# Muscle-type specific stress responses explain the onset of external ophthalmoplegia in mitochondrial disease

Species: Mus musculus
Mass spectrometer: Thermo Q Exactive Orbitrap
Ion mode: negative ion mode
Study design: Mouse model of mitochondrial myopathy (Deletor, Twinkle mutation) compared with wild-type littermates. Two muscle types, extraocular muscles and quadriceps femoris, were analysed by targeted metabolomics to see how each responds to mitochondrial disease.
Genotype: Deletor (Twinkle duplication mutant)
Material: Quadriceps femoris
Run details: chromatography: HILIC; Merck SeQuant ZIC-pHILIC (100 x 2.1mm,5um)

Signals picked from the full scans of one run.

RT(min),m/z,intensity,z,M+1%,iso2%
0.15,100.002,2.5e5,-,-,-
0.19,59.014,2.9e6,-,-,-
0.29,60.022,3.6e5,-,-,-
0.33,122.968,3.4e6,-,-,-
0.39,56.996,3.8e6,-,-,-
0.41,59.025,2.0e5,-,-,-
0.49,87.045,2.0e5,-,-,-
0.53,122.968,3.3e6,-,-,-
0.55,56.996,3.7e6,-,-,-
0.59,60.981,3.3e6,-,-,-
0.59,135.066,2.8e5,-,-,-
0.61,60.010,9.2e5,-,-,-
0.63,60.988,1.6e6,-,-,-
0.65,85.030,3.4e5,-,-,-
0.67,61.006,8.2e6,-,-,-
0.71,356.904,3.8e5,-,-,-
0.71,188.935,2.4e5,-,-,-
0.75,61.006,7.7e6,-,-,-
0.89,59.014,2.9e6,-,-,-
0.93,140.978,8.1e5,-,-,-
0.97,56.996,4.5e6,-,-,-
0.97,80.965,5.8e5,-,-,-
1.01,61.006,8.2e6,-,-,-
1.01,60.997,2.1e6,-,-,-
1.01,60.982,1.8e6,-,-,-
1.04,61.008,5.5e5,-,-,-
1.04,60.955,4.5e5,-,-,-
1.06,56.996,4.2e6,-,-,-
1.06,60.930,3.3e5,-,-,-
1.08,122.968,4.8e6,-,-,-
1.08,59.014,3.1e6,-,-,-
1.08,59.025,4.1e5,-,-,-
1.10,121.041,4.0e5,-,-,-
1.12,367.883,4.3e5,-,-,-
1.12,60.022,4.0e5,-,-,-
1.12,87.045,2.2e5,-,-,-
1.14,189.943,2.8e5,-,-,-
1.16,116.072,3.2e5,-,-,-
1.16,250.940,2.9e5,-,-,-
1.18,356.904,5.7e5,-,-,-
